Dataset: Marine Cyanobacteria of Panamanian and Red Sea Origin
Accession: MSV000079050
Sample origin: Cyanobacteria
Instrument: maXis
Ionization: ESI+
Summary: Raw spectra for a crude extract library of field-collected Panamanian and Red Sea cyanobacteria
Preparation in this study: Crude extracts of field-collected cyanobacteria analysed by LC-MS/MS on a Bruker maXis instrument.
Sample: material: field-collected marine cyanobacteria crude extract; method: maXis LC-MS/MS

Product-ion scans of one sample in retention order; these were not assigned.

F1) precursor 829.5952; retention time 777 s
829.600		100
146.117		71
150.128		11
147.120		8
768.533		7
288.160		6
277.109		6
295.119		5
516.397		5
826.607		5
770.572		5
825.599		5
371.195		5
100.115		4
147.095		4
149.106		4
228.205		4
151.125		4
477.324		4
227.196		4
299.055		4
286.150		4
334.168		4
221.104		3
332.145		3
487.358		3
534.263		3
657.421		3
827.555		3
517.395		3
148.114		3
598.407		3
827.628		3
198.115		3
432.387		3
769.544		3

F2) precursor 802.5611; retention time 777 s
122.096		100
123.096		13
681.469		11
802.552		9
799.587		9
799.631		8
107.072		8
270.245		7
227.196		7
355.065		7
118.123		6
430.288		5
682.470		5
144.086		5
534.236		4
616.474		4
800.576		4
800.625		4
562.370		4
475.018		4
800.509		4
269.097		3
334.193		3
535.267		3
536.263		3
472.356		3
548.387		3
799.486		3

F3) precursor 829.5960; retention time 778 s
829.593		100
146.117		54
259.100		11
295.114		9
277.108		9
826.622		9
288.166		8
150.128		7
827.627		7
770.543		6
825.599		6
147.120		6
148.110		5
296.124		5
321.254		5
334.170		4
486.340		4
535.270		4
489.243		4
736.606		4
718.471		4
212.246		4
187.120		4
826.681		4
658.428		4
477.323		4
595.288		3
332.145		3
121.064		3
486.286		3
359.037		3
474.385		3
236.163		3
100.116		3
355.064		3
221.078		3

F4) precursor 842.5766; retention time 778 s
842.575		100
346.164		33
782.557		14
670.424		13
565.242		12
503.243		11
730.454		9
164.142		9
566.244		8
783.554		8
300.158		7
328.155		7
282.149		7
504.250		7
318.173		6
840.626		6
347.171		6
840.708		5
610.437		5
329.159		5
364.179		5
839.627		5
119.086		4
301.177		4
348.174		4
840.196		4
255.132		4
731.457		4
784.585		4
838.602		4
803.156		4
508.091		4
567.261		4
272.164		4
319.178		4
217.121		4

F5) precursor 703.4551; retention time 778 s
472.365		100
703.456		75
236.150		43
454.354		18
701.561		15
366.303		13
701.492		9
473.365		7
700.536		7
700.611		7
162.109		7
701.504		7
122.096		6
470.342		6
699.649		5
119.087		5
123.837		5
663.442		5
234.195		4
573.709		4
106.079		4
471.670		4
394.329		4
104.110		4
699.577		4
392.264		4
410.362		3
474.370		3
589.369		3
380.306		3
482.256		3
547.475		3
279.144		3
682.479		3
116.074		3
144.101		3

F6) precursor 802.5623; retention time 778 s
122.097		100
802.555		23
800.665		18
123.102		14
122.073		11
521.304		11
106.063		11
799.628		11
177.115		9
800.579		9
107.076		9
800.611		9
207.044		8
720.633		8
311.293		7
551.437		7
681.493		7
517.256		7
359.021		7
682.482		7
563.080		6
717.549		6
565.068		6
342.019		6
662.451		6
723.592		6
299.059		6

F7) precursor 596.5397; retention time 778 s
594.523		100
596.539		93
309.338		15
310.307		14
593.595		13
594.272		10
339.287		9
223.149		8
232.176		8
505.360		7
136.121		7
593.416		7
195.121		7
339.344		7
137.052		7
157.098		6
253.196		6
313.270		6
152.144		6
227.199		6
203.141		6
565.397		5
147.116		5
300.284		5
327.290		5
593.507		5
296.271		5

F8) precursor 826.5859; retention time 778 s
146.118		100
824.629		48
826.594		48
477.322		36
824.245		27
535.263		20
203.124		19
255.237		17
147.121		17
333.148		16
237.074		15
811.557		15
334.162		15
227.199		14
288.158		14
486.357		14
822.253		14
289.212		13
215.139		13
343.212		13
458.381		13
166.122		13
151.137		12
150.146		12
768.542		12
104.110		12
241.125		12
501.286		12
478.323		11
661.458		11
823.601		11
286.150		10
391.286		9
332.154		9
823.747		9
771.559		9

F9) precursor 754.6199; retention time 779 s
754.617		100
752.637		36
711.376		23
236.147		15
516.388		11
517.391		10
500.394		9
751.658		9
712.378		8
710.381		8
380.320		7
104.106		7
252.146		6
474.377		6
490.373		5
488.401		5
233.085		4
132.104		4
489.397		4
491.379		4
713.386		4
501.399		4
709.376		4
237.147		3
750.685		3
751.741		3
470.371		3
472.370		3
428.373		3
502.405		3
473.361		3
381.325		3
200.124		3
498.378		3
158.155		3
222.081		3

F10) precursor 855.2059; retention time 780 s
855.205		100
355.071		21
356.070		17
357.068		15
372.103		12
371.101		10
373.099		10
285.009		10
299.063		9
446.118		8
359.027		7
853.667		6
851.259		6
360.028		6
225.041		6
361.022		6
447.119		6
282.053		5
223.068		5
343.018		5
852.257		5
297.085		5
149.045		4
300.065		4
429.082		4
579.116		4
281.054		4
358.069		4
267.000		3
287.006		3
519.138		3
147.062		3
431.087		3
504.112		3
853.248		3
224.063		3

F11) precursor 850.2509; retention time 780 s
355.070		100
371.102		66
445.122		37
356.070		34
223.064		34
299.063		32
359.027		29
372.104		25
850.249		23
285.009		22
357.068		20
341.018		19
429.090		17
373.097		17
446.121		16
267.000		16
447.116		14
503.109		14
297.081		13
225.044		11
281.052		11
300.060		10
149.045		10
815.214		9
167.052		8
360.028		8
224.064		8
848.573		7
283.047		7
431.089		7
816.215		6
448.117		6
374.096		6
342.018		6
847.559		6
207.035		5

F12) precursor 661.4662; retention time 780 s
661.464		100
549.339		22
225.075		17
437.213		9
601.443		9
207.066		8
489.319		8
550.343		7
658.504		6
179.070		5
377.193		4
659.504		4
197.082		4
226.079		3
151.075		3
490.323		2
243.086		2
265.068		2
603.454		2
551.345		2
161.059		2
208.073		2
438.216		2
325.087		2
180.077		2
602.441		1
304.164		1
419.197		1
378.197		1
219.136		1
546.376		1
129.097		1
333.203		1
307.079		1
491.343		1
163.076		1

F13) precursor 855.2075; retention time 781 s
855.206		100
355.068		16
371.100		14
356.070		13
372.101		11
373.101		11
357.068		11
361.023		7
447.117		7
281.051		6
299.062		6
446.121		5
300.061		5
374.096		4
285.011		4
267.000		4
223.065		4
852.251		4
287.006		4
445.119		4
358.065		4
853.248		4
341.018		4
282.056		3
430.086		3
360.028		3
359.028		3
297.080		3
342.017		3
149.043		2
852.640		2
431.087		2
521.138		2
520.142		2
343.011		2
301.058		2

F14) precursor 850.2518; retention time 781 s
355.069		100
371.102		87
445.119		49
356.070		39
299.062		36
372.102		35
359.029		34
285.010		28
446.119		25
357.066		24
223.064		24
297.081		20
850.250		20
341.018		20
373.095		19
281.050		18
429.088		13
266.998		13
447.120		13
149.044		12
815.210		12
300.063		12
374.097		10
503.108		10
360.031		9
519.134		9
224.064		8
361.025		8
225.044		8
358.067		8
816.214		7
342.017		7
344.980		7
817.207		6
430.089		6
431.084		6

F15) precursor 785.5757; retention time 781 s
785.575		100
782.637		8
783.642		8
781.636		7
146.117		6
520.355		6
764.629		5
498.379		4
516.385		3
517.387		3
372.079		3
292.155		3
104.106		3
132.109		3
783.565		3
387.121		3
252.145		3
151.146		3
238.153		3
500.395		3
236.165		3
499.371		2
472.363		2
148.123		2
508.226		2
777.506		2
227.208		2
765.621		2
504.410		2
783.325		2
147.124		2
226.250		2
593.571		2
388.080		2
592.567		2
782.163		2

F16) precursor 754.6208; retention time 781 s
754.619		100
752.644		28
711.380		22
751.658		20
516.390		16
236.149		12
751.531		12
104.107		11
252.145		11
380.319		9
474.376		9
488.393		8
475.377		8
490.368		7
132.099		7
498.381		6
710.386		6
752.537		5
500.388		5
489.402		5
142.080		5
712.378		5
515.401		4
302.136		4
118.088		4
520.354		4
491.375		4
501.404		4
736.615		4
472.371		4
499.382		4
709.371		3
381.322		3
491.448		3
517.391		3
234.106		3

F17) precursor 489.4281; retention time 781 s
489.429		100
487.317		6
446.247		5
153.126		5
122.101		4
487.364		4
267.827		4
264.273		4

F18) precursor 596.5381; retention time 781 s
596.539		100
594.523		51
594.594		14
300.056		12
310.312		9
480.457		8
593.595		8
593.507		8
327.338		7
482.472		7
355.073		7
593.468		6
311.310		6
266.283		6
356.057		5
283.256		4
195.128		4
593.436		4
481.473		4
483.476		4
309.329		3

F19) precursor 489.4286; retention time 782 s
489.426		100
487.361		5
487.319		4
381.256		3
287.938		3
122.940		3
403.658		3
264.270		2

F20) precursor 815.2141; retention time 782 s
355.071		100
299.061		34
356.070		29
357.066		22
503.108		18
221.084		18
239.095		15
281.052		15
429.091		15
359.028		12
149.044		12
577.124		10
147.064		10
285.010		10
415.037		8
504.109		8
300.062		8
341.016		7
358.069		7
282.054		7
430.089		6
360.027		6
225.045		6
266.998		6
283.047		5
286.013		5
431.085		5
373.083		4
240.096		4
416.043		4
301.060		4
241.091		4
222.085		4
295.103		4
207.033		4
419.992		3

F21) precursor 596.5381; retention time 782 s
596.538		100
594.525		68
594.590		18
310.309		13
165.127		11
311.314		11
593.599		9
593.522		7
128.062		6
177.128		6
481.453		6
187.146		6
313.280		6
510.298		6
483.481		5
146.132		5
265.244		5
281.061		4
356.089		4
339.282		4
357.078		4
482.461		4
480.463		4
309.327		4
575.486		4

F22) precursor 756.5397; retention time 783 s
756.539		100
754.618		68
320.152		28
584.393		15
753.647		14
474.382		14
696.516		12
274.145		12
104.107		12
516.392		12
236.149		12
472.265		10
644.412		9
252.143		9
752.642		9
488.396		7
490.373		7
302.138		6
122.096		6
491.379		5
321.152		5
472.361		5
753.591		5
228.140		4
292.154		4
489.398		4
498.382		4
317.177		4
585.403		4
303.142		4
645.418		4
517.403		4
132.103		4
246.151		3
753.531		3
697.520		3

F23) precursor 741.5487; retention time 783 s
741.547		100
738.627		23
739.625		18
739.562		9
737.621		7
236.149		6
406.327		5
575.427		5
738.530		5
554.549		5
474.387		4
737.514		4
251.090		4
439.377		4
537.536		4
441.257		4
502.453		4
392.293		3
483.384		3
484.396		3
440.380		3
500.386		3
237.152		3
632.412		3
298.307		3
551.501		3
308.153		3
700.428		3
543.372		3
391.280		3
227.196		3
355.831		3
243.175		3
682.502		3
424.827		3
443.341		3

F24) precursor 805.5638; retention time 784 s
805.561		100
522.386		9
803.679		7
737.512		7
526.213		7
801.589		7
567.277		7
790.676		6
164.090		6
444.391		6
511.217		5
802.574		5
540.388		5
199.166		5
363.162		4
788.593		4
790.633		4
803.473		4

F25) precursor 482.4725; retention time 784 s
482.472		100
449.435		9
479.224		8
271.125		7
480.548		7
328.299		7
314.298		6
167.148		6
480.243		5
480.451		5
244.208		4
343.317		4
480.498		4

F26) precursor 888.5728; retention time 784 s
888.572		100
549.261		66
885.551		65
609.269		63
886.570		54
607.261		44
608.264		43
550.264		39
610.277		37
827.565		30
591.260		27
871.558		19
886.269		19
547.234		19
592.269		18
825.520		18
531.243		17
581.231		14
870.581		14
547.280		14
532.245		14
548.263		14
776.539		14
884.547		14
885.286		13
378.777		13
575.279		13
611.273		13
157.096		12
264.208		12
885.949		12
886.704		12
775.531		11
885.469		11
497.692		10
826.523		10

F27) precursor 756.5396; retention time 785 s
756.540		100
754.622		32
320.149		21
584.396		9
696.517		9
321.154		6
274.144		5
644.413		5
472.267		5
302.138		5
753.649		5
516.393		4
256.133		4
246.148		4
236.150		4
697.523		3
752.639		3
292.156		3
104.107		3
645.419		3
317.172		3
474.380		3
132.103		3
228.141		3
532.293		3
299.061		3
585.392		2
503.104		2
500.395		2
753.573		2
252.145		2
517.390		2
281.053		2
118.087		2
490.373		2
360.145		2

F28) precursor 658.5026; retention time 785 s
658.503		100
225.076		66
207.065		30
546.377		24
489.318		22
601.447		20
549.338		15
656.543		15
377.197		13
547.378		13
446.352		12
161.061		11
490.322		11
236.149		9
179.071		8
434.256		8
467.340		7
226.080		6
355.216		6
550.350		6
602.443		6
656.615		6
437.216		6
151.079		5
197.078		5
133.061		5
162.111		5
655.337		5
468.343		4
655.510		4
428.340		4
243.088		4
189.057		3
549.405		3
579.473		3
447.351		3

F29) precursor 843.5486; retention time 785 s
843.547		100
565.245		71
503.243		43
566.249		38
521.253		23
504.245		18
346.165		18
567.262		12
567.283		9
522.262		9
782.564		9
505.255		8
783.580		7
491.209		7
492.208		6
328.150		6
731.430		6
301.146		6
302.171		6
730.424		6
569.264		5
355.068		5
498.282		5
635.442		5
671.458		5
300.157		5
764.641		5
722.532		4
498.370		4
273.165		4
282.151		4
761.605		4
841.728		4
272.168		4
154.060		4
760.421		4

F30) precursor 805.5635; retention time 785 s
805.563		100
803.605		9
802.617		8
801.551		7
802.691		7
460.415		7
567.288		5
522.377		5
803.660		5
627.525		5
803.410		5
305.953		5
549.297		4
526.229		4
146.115		4
761.539		4
787.563		3
684.578		3
689.512		3
778.569		3
682.525		3

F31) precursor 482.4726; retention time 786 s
482.472		100
480.520		7
295.188		5
469.397		4
480.456		4
135.078		3
480.417		3

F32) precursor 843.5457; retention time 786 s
565.244		100
503.244		89
843.545		80
566.248		49
504.246		47
521.255		19
783.590		16
522.260		14
346.165		13
537.349		13
567.246		11
300.160		10
732.499		9
305.151		8
492.206		8
491.206		8
762.619		8
782.560		8
272.166		7
841.574		6
564.257		6
318.169		6
505.220		6
610.424		6
255.131		6
505.258		6
777.537		6
761.590		6
592.255		6
498.367		5
568.257		5
493.216		5
95.960		5
364.177		5
347.161		5
477.271		5

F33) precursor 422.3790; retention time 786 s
422.379		100
336.269		8
337.274		7
134.096		5
148.114		5
359.174		3
120.083		2

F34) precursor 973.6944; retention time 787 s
973.694		100
857.608		27
549.376		21
317.207		20
433.296		19
550.377		11
859.622		11
742.527		10
146.115		10
697.276		9
741.529		9
858.620		9
971.620		8
434.292		8
608.248		8
277.215		8
259.203		7
971.740		7
447.313		7
971.582		6
427.352		6
609.272		6
970.669		6
796.554		6
159.123		5
857.757		5
201.091		5
650.272		5
185.136		5
696.286		5
447.445		5
591.265		5
136.123		5
448.311		5
638.258		5
623.254		5

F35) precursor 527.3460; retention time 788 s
527.346		100
525.449		18
456.257		13
525.286		7
415.220		5
457.259		5
525.529		5
524.599		5
267.090		4
416.228		3
455.290		3
455.244		3
458.328		3
525.613		2
524.511		2
268.099		2
146.115		2
321.162		2
500.169		2
506.425		2
177.077		2

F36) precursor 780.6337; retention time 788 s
780.637		100
516.389		35
778.662		26
777.667		18
764.636		17
146.118		13
765.638		12
517.393		11
514.404		11
502.405		10
498.379		10
778.573		9
500.392		8
118.087		7
236.150		7
499.383		7
777.547		7
252.145		6
518.381		6
465.414		6
104.106		6
520.383		5
339.293		5
482.394		5
500.196		5
132.103		5
134.979		5
191.102		4
777.482		4
103.047		4
407.338		4
436.377		4
144.124		4
738.649		4
406.328		4
776.524		4

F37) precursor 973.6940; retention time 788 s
973.694		100
859.621		31
549.378		20
857.608		19
277.218		15
743.530		15
317.207		13
447.308		13
551.391		13
433.293		13
609.262		12
425.320		12
860.628		11
550.380		9
858.602		9
607.241		9
591.254		9
608.285		8
649.267		8
651.269		8
698.278		8
611.241		8
371.104		8
549.253		7
259.207		7
279.229		7
741.527		7
861.626		7
109.105		6
426.325		6
209.154		6
623.241		6
637.284		6
134.103		6
971.674		6
901.540		6

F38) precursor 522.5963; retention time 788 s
522.597		100
520.501		7
270.316		7
415.221		6
299.066		5
266.255		5
300.064		5
519.253		5
160.114		5
503.470		5
271.329		4
464.390		4
435.313		4
483.351		4
195.119		3
298.344		3
299.353		3
422.366		3
456.246		3
519.429		3
520.399		3
520.467		3

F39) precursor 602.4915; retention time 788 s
602.494		100
600.549		42
600.492		29
599.453		15
599.549		11
599.413		10
319.226		9
321.165		8
173.156		7
454.429		6
139.106		6
600.392		6
600.801		6
507.381		5
158.102		5
600.298		5
558.511		4

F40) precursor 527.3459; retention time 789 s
527.344		100
525.448		41
524.608		11
415.214		10
455.251		9
456.258		9
525.283		9
457.278		8
525.517		7
524.516		7
523.610		6
525.369		6
483.366		6
458.264		5
524.469		5
514.964		4
480.423		4
267.099		3
137.098		3
507.502		3
525.224		3
119.085		3
457.253		3
